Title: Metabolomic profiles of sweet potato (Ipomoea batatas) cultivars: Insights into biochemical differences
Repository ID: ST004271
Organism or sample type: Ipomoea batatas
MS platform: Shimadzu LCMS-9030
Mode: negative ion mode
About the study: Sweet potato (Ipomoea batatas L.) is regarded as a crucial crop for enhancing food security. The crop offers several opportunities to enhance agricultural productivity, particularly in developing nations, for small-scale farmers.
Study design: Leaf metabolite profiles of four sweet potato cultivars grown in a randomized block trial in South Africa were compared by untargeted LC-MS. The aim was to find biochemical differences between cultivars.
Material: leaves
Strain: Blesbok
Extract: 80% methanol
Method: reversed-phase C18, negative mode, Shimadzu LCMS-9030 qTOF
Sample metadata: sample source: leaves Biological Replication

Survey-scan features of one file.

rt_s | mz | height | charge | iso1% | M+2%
397 | 557.1113 | 1.2e3 | - | - | -
397 | 556.8905 | 1.0e3 | - | - | -
398 | 560.0046 | 3.6e3 | - | - | -
398 | 561.9766 | 2.2e3 | - | - | -
398 | 625.2984 | 1.6e3 | - | - | -
398 | 249.1497 | 1.4e3 | - | - | -
398 | 562.3971 | 1.1e3 | - | - | -
398 | 560.8719 | 3.5e3 | - | - | -
398 | 560.5572 | 3.1e3 | - | - | -
398 | 627.3007 | 2.1e3 | 1 | 35 | -
398 | 561.5174 | 1.9e3 | - | - | -
398 | 643.2649 | 1.3e3 | - | - | -
398 | 549.5219 | 1.1e3 | - | - | -
398 | 561.0050 | 3.7e3 | - | - | -
398 | 553.2886 | 3.5e3 | - | - | -
398 | 561.1711 | 2.1e3 | 1 | 41 | -
398 | 551.4364 | 1.7e3 | - | - | -
398 | 549.5817 | 1.3e3 | - | - | -
398 | 563.0134 | 1.2e3 | - | - | -
398 | 561.1061 | 2.7e3 | - | - | -
398 | 561.2574 | 2.1e3 | 2 | 37 | -
398 | 561.4283 | 1.8e3 | - | - | -
398 | 596.2307 | 1.7e3 | 1 | 47 | -
398 | 550.3962 | 1.4e3 | - | - | -
398 | 570.2837 | 9.5e2 | - | - | -
398 | 560.8934 | 3.7e3 | - | - | -
398 | 253.0930 | 1.7e3 | - | - | -
398 | 550.4074 | 1.6e3 | - | - | -
398 | 550.4295 | 1.4e3 | - | - | -
398 | 563.4855 | 9.9e2 | - | - | -
399 | 561.2183 | 2.7e3 | - | - | -
399 | 723.5257 | 1.9e3 | - | - | -
399 | 555.2957 | 9.1e2 | - | - | -
399 | 513.4485 | 1.5e3 | - | - | -
399 | 562.9111 | 1.4e3 | - | - | -
399 | 549.9347 | 1.1e3 | - | - | -
399 | 100.9331 | 3.1e3 | - | - | -
399 | 513.4304 | 1.9e3 | - | - | -
399 | 661.2419 | 1.5e3 | - | - | -
399 | 578.3784 | 2.6e3 | - | - | -
399 | 577.4135 | 2.6e3 | - | - | -
400 | 566.3336 | 9.8e2 | - | - | -
400 | 559.9692 | 1.3e3 | - | - | -
400 | 539.2550 | 1.1e3 | - | - | -
400 | 811.3329 | 1.0e3 | - | - | -
400 | 662.2478 | 1.0e3 | - | - | -
400 | 723.5097 | 9.7e2 | - | - | -
400 | 560.0236 | 2.1e3 | - | - | -
401 | 635.2318 | 2.0e3 | - | - | -
401 | 527.2547 | 1.9e3 | - | - | -
401 | 559.8997 | 1.5e3 | - | - | -
401 | 637.2259 | 1.1e3 | - | - | -
401 | 559.6677 | 1.0e3 | - | - | -
401 | 811.4697 | 9.5e2 | - | - | -
401 | 661.2613 | 2.9e3 | - | - | -
401 | 504.2460 | 1.4e3 | - | - | -
401 | 575.1635 | 9.1e2 | - | - | -
401 | 579.8684 | 3.6e3 | - | - | -
401 | 560.5745 | 1.4e3 | - | - | -
401 | 134.8943 | 2.8e3 | - | - | -
401 | 593.4058 | 2.3e3 | - | - | -
401 | 579.8109 | 2.3e3 | - | - | -
401 | 575.7822 | 1.0e3 | - | - | -
402 | 576.9668 | 1.8e3 | - | - | -
402 | 559.8267 | 1.3e3 | - | - | -
402 | 559.8787 | 1.2e3 | 3 | 68 | -
402 | 560.2613 | 1.4e3 | - | - | -
402 | 572.8290 | 9.2e2 | - | - | -
402 | 579.7057 | 1.7e3 | - | - | -
402 | 574.4146 | 1.3e3 | 2 | 65 | -
402 | 593.1982 | 1.2e3 | - | - | -
402 | 573.1704 | 9.1e2 | - | - | -
402 | 576.9347 | 1.6e3 | - | - | -
402 | 575.5648 | 1.5e3 | - | - | -
402 | 593.4758 | 1.4e3 | - | - | -
402 | 576.2294 | 1.4e3 | 3 | 72 | -
402 | 574.6992 | 1.4e3 | 3 | 71 | -
402 | 559.4273 | 1.4e3 | - | - | -
402 | 559.5443 | 1.3e3 | - | - | -
402 | 575.3985 | 1.2e3 | - | - | -
402 | 574.8752 | 9.8e2 | - | - | -
402 | 594.0657 | 9.7e2 | - | - | -
402 | 575.3172 | 9.2e2 | - | - | -
403 | 594.3913 | 1.5e3 | - | - | -
403 | 576.7523 | 1.4e3 | - | - | -
403 | 580.2283 | 1.1e3 | 2 | 103 | -
403 | 713.1596 | 9.8e2 | - | - | -
403 | 574.5149 | 2.1e3 | - | - | -
403 | 576.0343 | 1.3e3 | - | - | -
403 | 579.9124 | 3.7e3 | - | - | -
403 | 559.4566 | 3.2e3 | - | - | -
403 | 580.3982 | 2.6e3 | 2 | 75 | -
403 | 575.3597 | 1.5e3 | - | - | -
403 | 593.5325 | 1.4e3 | 2 | 49 | -
403 | 580.8436 | 1.4e3 | - | - | -
403 | 593.1595 | 1.4e3 | 3 | 66 | -
403 | 594.5249 | 1.2e3 | - | - | -
403 | 576.4680 | 9.4e2 | - | - | -
403 | 580.0966 | 2.9e3 | 1 | 43 | -
403 | 576.8537 | 1.5e3 | - | - | -
403 | 574.3371 | 1.1e3 | - | - | -
403 | 582.0720 | 1.1e3 | - | - | -
404 | 579.9732 | 3.5e3 | - | - | -
404 | 594.4228 | 1.8e3 | - | - | -
404 | 576.8717 | 1.7e3 | - | - | -
404 | 680.1986 | 1.6e3 | - | - | -
404 | 581.0034 | 1.6e3 | - | - | -
404 | 576.7400 | 1.5e3 | - | - | -
404 | 581.0613 | 1.4e3 | 3 | 83 | -
404 | 574.3794 | 1.1e3 | - | - | -
404 | 580.6326 | 1.1e3 | - | - | -
404 | 593.9756 | 1.1e3 | - | - | -
404 | 581.5883 | 1.1e3 | - | - | -
404 | 580.6987 | 1.0e3 | 3 | 153 | -
404 | 593.2199 | 9.5e2 | - | - | -
404 | 579.5422 | 2.7e3 | - | - | -
404 | 580.5478 | 1.9e3 | - | - | -
404 | 574.8613 | 1.6e3 | - | - | -
404 | 576.2518 | 1.5e3 | - | - | -
404 | 580.6248 | 1.3e3 | 3 | 104 | -
404 | 593.1854 | 1.3e3 | - | - | -
404 | 575.7459 | 1.1e3 | - | - | -
404 | 576.4886 | 1.1e3 | - | - | -
404 | 573.9946 | 1.0e3 | - | - | -
404 | 579.8837 | 3.7e3 | - | - | -
404 | 574.5782 | 1.6e3 | - | - | -
404 | 580.8110 | 1.2e3 | - | - | -
404 | 581.1527 | 1.1e3 | - | - | -
404 | 594.4039 | 1.6e3 | 2 | 64 | -
404 | 594.1711 | 1.3e3 | - | - | -
404 | 531.3091 | 1.3e3 | - | - | -
404 | 582.0398 | 1.0e3 | - | - | -
404 | 580.0035 | 3.0e3 | 2 | 70 | -
404 | 579.3591 | 2.8e3 | - | - | -
404 | 576.8153 | 1.5e3 | - | - | -
404 | 593.9436 | 1.4e3 | - | - | -
404 | 574.2511 | 1.4e3 | 2 | 89 | -
404 | 579.6527 | 1.2e3 | - | - | -
404 | 581.5527 | 1.1e3 | - | - | -
404 | 574.0957 | 1.0e3 | - | - | -
404 | 576.4190 | 9.5e2 | - | - | -
405 | 579.9423 | 3.0e3 | 1 | 46 | 29
405 | 579.5746 | 2.5e3 | - | - | -
405 | 603.1680 | 1.6e3 | 1 | 52 | -
405 | 574.3617 | 1.5e3 | - | - | -
405 | 593.9905 | 1.2e3 | - | - | -
405 | 581.4207 | 9.6e2 | 2 | 92 | -
405 | 579.7399 | 1.9e3 | - | - | -
405 | 580.5839 | 1.8e3 | - | - | -
405 | 574.8844 | 1.3e3 | - | - | -
405 | 575.5094 | 1.3e3 | - | - | -
405 | 576.7680 | 1.3e3 | - | - | -
405 | 573.1707 | 1.1e3 | - | - | -
405 | 573.9508 | 1.0e3 | - | - | -
405 | 594.1422 | 1.0e3 | - | - | -
405 | 581.3571 | 1.0e3 | - | - | -
405 | 574.5058 | 9.3e2 | - | - | -
405 | 574.4237 | 1.4e3 | - | - | -
405 | 581.5122 | 1.2e3 | - | - | -
405 | 572.8490 | 1.1e3 | - | - | -
405 | 574.2641 | 1.1e3 | - | - | -
405 | 581.4777 | 1.1e3 | 3 | 69 | -
405 | 580.0312 | 3.0e3 | 3 | 73 | -
405 | 579.8015 | 2.9e3 | - | - | -
405 | 580.4341 | 2.8e3 | - | - | -
405 | 580.9269 | 2.5e3 | 1 | 36 | -
405 | 574.6328 | 2.1e3 | 3 | 62 | -
405 | 576.1330 | 1.2e3 | - | - | -
405 | 575.1440 | 1.0e3 | - | - | -
405 | 575.4391 | 9.1e2 | - | - | -
406 | 579.4754 | 3.1e3 | - | - | -
406 | 574.5494 | 1.5e3 | - | - | -
406 | 593.8654 | 1.3e3 | - | - | -
406 | 675.2014 | 1.1e3 | - | - | -
406 | 573.5809 | 1.0e3 | - | - | -
406 | 559.4447 | 2.5e3 | - | - | -
406 | 575.2031 | 1.4e3 | - | - | -
406 | 576.2554 | 1.2e3 | 2 | 100 | -
406 | 581.1234 | 1.1e3 | - | - | -
406 | 200.8585 | 9.7e2 | - | - | -
406 | 578.6730 | 2.9e3 | - | - | -
406 | 574.7378 | 1.8e3 | - | - | -
406 | 580.1996 | 1.5e3 | - | - | -
406 | 582.0072 | 9.7e2 | 2 | 56 | -
406 | 580.1677 | 2.1e3 | 2 | 38 | -
406 | 576.8881 | 2.1e3 | - | - | -
406 | 576.0899 | 1.5e3 | - | - | -
406 | 576.6610 | 1.4e3 | - | - | -
406 | 573.3298 | 1.2e3 | - | - | -
406 | 575.3736 | 1.2e3 | - | - | -
406 | 574.4547 | 1.1e3 | - | - | -
406 | 593.5581 | 1.1e3 | - | - | -
406 | 574.8787 | 9.4e2 | - | - | -
407 | 579.5095 | 2.8e3 | - | - | -
407 | 574.6966 | 1.2e3 | - | - | -
407 | 580.4753 | 2.5e3 | 2 | 104 | -
407 | 574.7570 | 1.6e3 | - | - | -
407 | 575.0656 | 1.5e3 | 3 | 64 | -
407 | 574.9827 | 1.1e3 | - | - | -
407 | 575.1572 | 1.1e3 | - | - | -
407 | 576.5743 | 1.0e3 | - | - | -
407 | 582.2809 | 1.7e3 | - | - | -
407 | 575.6992 | 1.3e3 | 1 | 57 | -
407 | 681.1936 | 1.1e3 | - | - | -
407 | 574.2689 | 1.1e3 | - | - | -
407 | 594.8499 | 9.1e2 | - | - | -
407 | 574.7907 | 1.2e3 | - | - | -
407 | 576.8458 | 1.1e3 | - | - | -
408 | 579.6228 | 1.6e3 | - | - | -
408 | 573.0388 | 1.3e3 | - | - | -
408 | 572.9429 | 9.1e2 | 3 | 141 | -
408 | 580.8654 | 2.0e3 | - | - | -
408 | 574.8320 | 1.4e3 | - | - | -
408 | 597.2889 | 1.2e3 | - | - | -
408 | 576.6361 | 1.1e3 | - | - | -
408 | 576.9724 | 2.1e3 | - | - | -
408 | 136.8915 | 1.1e3 | - | - | -
408 | 717.1881 | 1.8e3 | - | - | -
408 | 662.2631 | 1.6e3 | - | - | -
408 | 574.6313 | 1.3e3 | - | - | -
408 | 576.7475 | 1.1e3 | - | - | -
409 | 593.7865 | 1.4e3 | - | - | -
409 | 593.1942 | 1.1e3 | 3 | 104 | -
409 | 714.2482 | 1.1e3 | - | - | -
409 | 593.8488 | 9.4e2 | - | - | -
409 | 574.3006 | 1.2e3 | - | - | -
409 | 576.7854 | 1.1e3 | - | - | -
409 | 593.1565 | 1.1e3 | - | - | -
409 | 575.3014 | 9.5e2 | - | - | -
409 | 593.9159 | 9.4e2 | - | - | -
409 | 552.3001 | 1.9e3 | - | - | -
409 | 515.3231 | 1.6e3 | 1 | 31 | -
410 | 713.2449 | 2.6e3 | - | - | -
410 | 580.9657 | 1.9e3 | - | - | -
410 | 697.2286 | 1.4e3 | - | - | -
410 | 574.6784 | 1.1e3 | - | - | -
410 | 577.0019 | 2.8e3 | - | - | -
410 | 731.2046 | 1.5e3 | - | - | -
410 | 575.0294 | 1.2e3 | - | - | -
410 | 579.2128 | 2.5e3 | - | - | -
410 | 576.8230 | 1.3e3 | - | - | -
410 | 572.2971 | 9.7e2 | - | - | -
410 | 593.4234 | 2.3e3 | - | - | -
410 | 574.5998 | 1.7e3 | - | - | -
410 | 574.4549 | 1.0e3 | - | - | -
410 | 299.2594 | 9.0e2 | - | - | -
411 | 309.1745 | 3.0e3 | - | - | -
411 | 579.5946 | 1.1e3 | - | - | -
411 | 574.7484 | 1.1e3 | - | - | -
411 | 574.7831 | 1.3e3 | - | - | -
411 | 574.3498 | 1.1e3 | - | - | -
411 | 576.7675 | 1.1e3 | - | - | -
411 | 579.8749 | 3.5e3 | - | - | -
411 | 576.3314 | 2.4e3 | 2 | 48 | -
411 | 580.9533 | 1.2e3 | - | - | -
411 | 574.4765 | 1.1e3 | - | - | -
412 | 579.8354 | 2.3e3 | - | - | -
412 | 581.4451 | 1.3e3 | - | - | -
412 | 573.2605 | 1.1e3 | - | - | -
412 | 574.7381 | 1.0e3 | - | - | -
412 | 574.2567 | 1.0e3 | - | - | -
412 | 718.1949 | 1.5e3 | - | - | -
412 | 574.3737 | 1.4e3 | 2 | 103 | -
412 | 576.9031 | 1.3e3 | - | - | -
412 | 574.5756 | 1.2e3 | - | - | -
412 | 574.9206 | 9.3e2 | - | - | -
412 | 478.2853 | 2.5e3 | - | - | -
412 | 574.8419 | 1.5e3 | - | - | -
412 | 575.8865 | 1.1e3 | - | - | -
412 | 653.3769 | 3.3e3 | 1 | 36 | -
412 | 771.3138 | 1.6e3 | - | - | -
413 | 580.1350 | 2.4e3 | - | - | -
413 | 580.9741 | 1.6e3 | 1 | 52 | -
413 | 690.3570 | 1.0e3 | - | - | -
413 | 691.3518 | 9.7e2 | - | - | -
413 | 578.8513 | 3.8e3 | - | - | -
413 | 603.1683 | 1.1e3 | - | - | -
413 | 573.1921 | 1.1e3 | - | - | -
413 | 574.3018 | 9.8e2 | 3 | 131 | -
414 | 576.8111 | 1.2e3 | - | - | -
414 | 574.8541 | 1.1e3 | - | - | -
414 | 785.3288 | 2.8e3 | 1 | 49 | -
414 | 629.2281 | 2.4e3 | - | - | -
414 | 689.3534 | 1.9e3 | - | - | -
414 | 555.2712 | 1.8e3 | - | - | -
414 | 573.2935 | 1.6e3 | - | - | -
414 | 576.8255 | 1.4e3 | - | - | -
414 | 575.0537 | 1.3e3 | - | - | -
414 | 578.5642 | 3.7e3 | - | - | -
414 | 574.9593 | 1.1e3 | - | - | -
414 | 576.9365 | 1.0e3 | - | - | -
414 | 995.6130 | 2.1e3 | - | - | -
414 | 580.8508 | 1.4e3 | - | - | -
414 | 572.3029 | 1.1e3 | - | - | -
415 | 544.2669 | 2.0e3 | - | - | -
415 | 580.9664 | 1.6e3 | - | - | -
415 | 565.2703 | 1.8e3 | 1 | 35 | -
416 | 279.1643 | 1.9e3 | - | - | -
416 | 996.6162 | 1.3e3 | - | - | -
416 | 569.2749 | 1.2e3 | - | - | -
416 | 504.2462 | 1.8e3 | - | - | -
416 | 564.4779 | 1.7e3 | - | - | -
416 | 520.4041 | 1.3e3 | - | - | -
416 | 474.3954 | 1.1e3 | - | - | -
416 | 579.1877 | 3.3e3 | - | - | -
416 | 561.4627 | 2.0e3 | - | - | -
416 | 620.1954 | 1.4e3 | 1 | 46 | -
416 | 574.3313 | 1.2e3 | - | - | -
416 | 574.4490 | 1.1e3 | - | - | -
416 | 593.1874 | 1.5e3 | - | - | -
416 | 561.4480 | 1.4e3 | - | - | -
416 | 564.4530 | 1.4e3 | - | - | -
416 | 597.2899 | 9.0e2 | - | - | -
416 | 648.2713 | 1.1e3 | - | - | -
416 | 606.2353 | 9.4e2 | - | - | -
417 | 593.1269 | 2.2e3 | - | - | -
417 | 579.8846 | 1.5e3 | - | - | -
417 | 615.2490 | 9.7e2 | - | - | -
417 | 593.3915 | 1.7e3 | - | - | -
417 | 605.1845 | 2.1e3 | 1 | 43 | -
417 | 593.5661 | 1.7e3 | - | - | -
417 | 593.9087 | 1.1e3 | - | - | -
417 | 577.8316 | 2.3e3 | - | - | -
417 | 580.9551 | 9.4e2 | - | - | -
418 | 552.3036 | 1.8e3 | - | - | -
418 | 564.4773 | 1.7e3 | - | - | -
418 | 573.2464 | 1.1e3 | - | - | -
418 | 579.8438 | 1.9e3 | 1 | 29 | -
418 | 577.8480 | 1.6e3 | - | - | -
418 | 279.2332 | 1.1e3 | - | - | -
418 | 561.4773 | 1.7e3 | - | - | -
418 | 577.9924 | 2.0e3 | - | - | -
418 | 564.4882 | 1.5e3 | - | - | -
418 | 593.5326 | 1.0e3 | - | - | -
418 | 605.2331 | 2.3e3 | - | - | -
418 | 577.5120 | 1.2e3 | - | - | -
418 | 577.5287 | 1.1e3 | - | - | -
418 | 594.4571 | 1.1e3 | 2 | 75 | -
419 | 515.3236 | 1.9e3 | - | - | -
419 | 604.2365 | 3.2e3 | - | - | -
419 | 579.8701 | 1.6e3 | - | - | -
419 | 593.9181 | 1.3e3 | - | - | -
419 | 520.3896 | 1.5e3 | - | - | -
419 | 433.2286 | 3.0e3 | - | - | -
419 | 577.5846 | 1.3e3 | - | - | -
419 | 507.2647 | 1.2e3 | - | - | -
419 | 595.0136 | 9.3e2 | - | - | -
420 | 577.5193 | 2.2e3 | - | - | -
420 | 431.3463 | 1.7e3 | - | - | -
420 | 594.1454 | 1.2e3 | - | - | -
420 | 431.3614 | 1.2e3 | - | - | -
420 | 578.2348 | 1.0e3 | - | - | -
420 | 594.9319 | 9.0e2 | - | - | -
420 | 577.8008 | 1.7e3 | - | - | -
420 | 577.5328 | 1.3e3 | 3 | 96 | -
421 | 531.1471 | 2.0e3 | - | - | -
421 | 572.2986 | 1.5e3 | - | - | -
421 | 543.1469 | 1.4e3 | 1 | 54 | -
421 | 863.3885 | 3.7e3 | - | - | -
421 | 578.1826 | 3.0e3 | - | - | -
421 | 715.3694 | 1.1e3 | - | - | -
421 | 499.2088 | 2.9e3 | 1 | 28 | -
421 | 729.2489 | 9.4e2 | - | - | -
422 | 594.4390 | 1.9e3 | - | - | -
422 | 594.1716 | 1.4e3 | - | - | -
422 | 577.9073 | 1.3e3 | - | - | -
422 | 577.4968 | 1.3e3 | - | - | -
422 | 679.3929 | 1.1e3 | - | - | -
422 | 864.3915 | 2.0e3 | - | - | -
422 | 578.0893 | 1.3e3 | - | - | -
422 | 500.2726 | 2.5e3 | - | - | -
422 | 578.4134 | 2.2e3 | - | - | -
422 | 295.2283 | 1.8e3 | - | - | -
422 | 565.4636 | 1.4e3 | - | - | -
422 | 811.3457 | 1.3e3 | 1 | 59 | -
422 | 579.2128 | 1.0e3 | - | - | -
422 | 727.4046 | 1.0e3 | - | - | -
423 | 511.2093 | 1.4e3 | 1 | 29 | -
423 | 593.5274 | 1.1e3 | - | - | -
423 | 577.4309 | 2.7e3 | - | - | -
423 | 515.2006 | 2.0e3 | 2 | 59 | -
423 | 594.3841 | 1.1e3 | - | - | -
423 | 577.6794 | 9.5e2 | - | - | -
423 | 578.0325 | 1.1e3 | - | - | -
423 | 577.2055 | 9.5e2 | - | - | -
424 | 664.3847 | 1.3e3 | - | - | -
424 | 353.2008 | 3.3e3 | - | - | -
424 | 567.3409 | 1.4e3 | - | - | -
424 | 950.5551 | 3.1e3 | - | - | -
424 | 962.5552 | 1.3e3 | - | - | -
424 | 766.5264 | 2.1e3 | - | - | -
424 | 617.3071 | 1.1e3 | - | - | -
424 | 565.9509 | 1.0e3 | - | - | -
425 | 700.3073 | 1.3e3 | 1 | 64 | -
425 | 519.2731 | 1.6e3 | - | - | -
425 | 565.5082 | 1.1e3 | - | - | -
425 | 556.3014 | 2.8e3 | - | - | -
425 | 593.1382 | 9.5e2 | - | - | -
425 | 762.5309 | 1.8e3 | - | - | -
425 | 443.3490 | 1.1e3 | - | - | -
